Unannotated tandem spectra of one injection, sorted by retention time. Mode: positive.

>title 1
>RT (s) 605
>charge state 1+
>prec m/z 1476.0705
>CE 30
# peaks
125.0000; 47
184.0733; 999
185.0769; 53
359.2574; 54
363.2890; 61

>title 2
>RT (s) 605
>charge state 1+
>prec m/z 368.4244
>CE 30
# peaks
67.9670; 26
71.0865; 35
83.0859; 29
95.0862; 34
101.0604; 41
111.0444; 39
111.9426; 27
129.0547; 66
149.1313; 36
161.1313; 33
177.0538; 28
268.2643; 39
302.3094; 31
368.4247; 999

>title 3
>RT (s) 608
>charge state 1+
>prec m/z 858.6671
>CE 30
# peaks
86.0970; 69
184.0734; 999
185.0768; 51

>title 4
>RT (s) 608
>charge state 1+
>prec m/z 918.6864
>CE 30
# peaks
86.0970; 72
184.0734; 736
236.2372; 96
252.2679; 88
264.2685; 999
265.2721; 232
282.2784; 130
283.2826; 57
576.5687; 79

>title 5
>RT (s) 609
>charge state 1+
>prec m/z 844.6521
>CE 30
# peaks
86.0971; 55
184.0733; 999
185.0769; 60

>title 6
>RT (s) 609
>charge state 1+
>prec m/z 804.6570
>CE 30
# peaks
86.0971; 62
184.0733; 999
185.0769; 76

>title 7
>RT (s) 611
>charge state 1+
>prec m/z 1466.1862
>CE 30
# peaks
125.0000; 47
184.0733; 999
185.0768; 62

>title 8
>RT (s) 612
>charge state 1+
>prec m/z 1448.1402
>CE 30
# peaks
125.0000; 53
184.0733; 999
185.0768; 54

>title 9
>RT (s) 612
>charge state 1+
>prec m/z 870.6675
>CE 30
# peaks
86.0969; 55
102.1284; 44
184.0733; 999
185.0768; 62

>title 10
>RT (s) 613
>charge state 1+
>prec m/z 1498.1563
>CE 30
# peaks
125.0000; 55
184.0733; 999
185.0769; 62

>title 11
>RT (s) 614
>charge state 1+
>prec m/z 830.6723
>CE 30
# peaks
86.0970; 54
184.0733; 999
185.0770; 60

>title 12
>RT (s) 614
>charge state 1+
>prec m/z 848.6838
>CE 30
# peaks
86.0970; 54
184.0733; 999
185.0768; 63

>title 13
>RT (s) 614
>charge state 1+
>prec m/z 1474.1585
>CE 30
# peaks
125.0000; 50
184.0733; 999
185.0768; 57

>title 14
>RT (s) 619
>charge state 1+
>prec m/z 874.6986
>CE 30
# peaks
86.0970; 57
184.0733; 999
185.0770; 62

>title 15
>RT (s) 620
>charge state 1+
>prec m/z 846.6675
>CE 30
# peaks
86.0971; 49
184.0733; 999
185.0768; 50

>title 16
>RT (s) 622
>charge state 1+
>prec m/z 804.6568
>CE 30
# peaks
86.0971; 65
184.0733; 999
185.0769; 75

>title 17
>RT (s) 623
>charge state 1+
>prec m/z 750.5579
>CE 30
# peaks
81.0706; 43
88.1127; 999
89.1160; 59
95.0861; 43
184.0733; 336
185.0772; 48
606.5530; 87
607.5581; 45

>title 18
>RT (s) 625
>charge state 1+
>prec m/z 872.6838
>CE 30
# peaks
86.0971; 47
184.0733; 999
185.0769; 45

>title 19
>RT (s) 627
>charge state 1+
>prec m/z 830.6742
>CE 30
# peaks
86.0970; 80
184.0733; 999
185.0768; 68

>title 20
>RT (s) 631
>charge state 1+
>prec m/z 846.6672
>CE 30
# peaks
86.0970; 52
184.0733; 999
185.0768; 49

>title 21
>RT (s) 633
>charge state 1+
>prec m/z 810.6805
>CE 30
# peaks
86.0970; 77
184.0732; 999
264.2682; 194
265.2717; 43

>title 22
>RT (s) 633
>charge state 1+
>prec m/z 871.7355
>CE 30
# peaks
86.0969; 56
184.0733; 999
185.0768; 52

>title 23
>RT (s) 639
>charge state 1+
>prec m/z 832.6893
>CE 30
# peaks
86.0971; 56
184.0733; 999
185.0769; 68
652.6005; 50

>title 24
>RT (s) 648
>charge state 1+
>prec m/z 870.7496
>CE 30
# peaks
86.0971; 75
184.0733; 999
185.0763; 53
264.2685; 330
265.2729; 76

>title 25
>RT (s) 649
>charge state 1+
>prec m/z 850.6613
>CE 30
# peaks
86.0971; 128
184.0735; 999

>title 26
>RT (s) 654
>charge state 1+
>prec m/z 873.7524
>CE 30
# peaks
86.0970; 70
184.0734; 999
185.0769; 66

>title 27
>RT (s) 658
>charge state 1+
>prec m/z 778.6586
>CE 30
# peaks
86.0972; 87
184.0734; 999
185.0768; 140
227.0218; 71
239.0587; 113
243.0175; 47
255.0536; 100
271.0487; 165

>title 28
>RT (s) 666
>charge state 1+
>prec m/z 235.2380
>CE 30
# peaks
118.1229; 999
119.1264; 77
132.1384; 98

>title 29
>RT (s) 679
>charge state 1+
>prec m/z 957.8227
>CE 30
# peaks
117.9043; 176
143.8136; 200
184.0738; 999
697.4688; 237

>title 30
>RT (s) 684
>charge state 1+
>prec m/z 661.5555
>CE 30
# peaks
57.0708; 508
59.0613; 521
69.0707; 392
71.0864; 639
81.0706; 932
83.0858; 287
85.1016; 597
88.1128; 333
92.0786; 418
95.0862; 637
97.1020; 428
104.8477; 326
109.1018; 691
135.1167; 470
136.9407; 589
147.1172; 597
309.2780; 411
353.6670; 410
369.3518; 999
439.2047; 396
495.2619; 404
533.5477; 389

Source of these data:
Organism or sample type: Homo sapiens
Mass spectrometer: Thermo Q Exactive Orbitrap
Strain: THP1
Material: cultured cells
Genotype: IFITM3 overexpression
Sample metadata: group: THP1 Oe-IFITM3; chromatography: Reversed phase; ACQUITY UPLC HSS T3 (150 x 2.1mm,1.8um)
Data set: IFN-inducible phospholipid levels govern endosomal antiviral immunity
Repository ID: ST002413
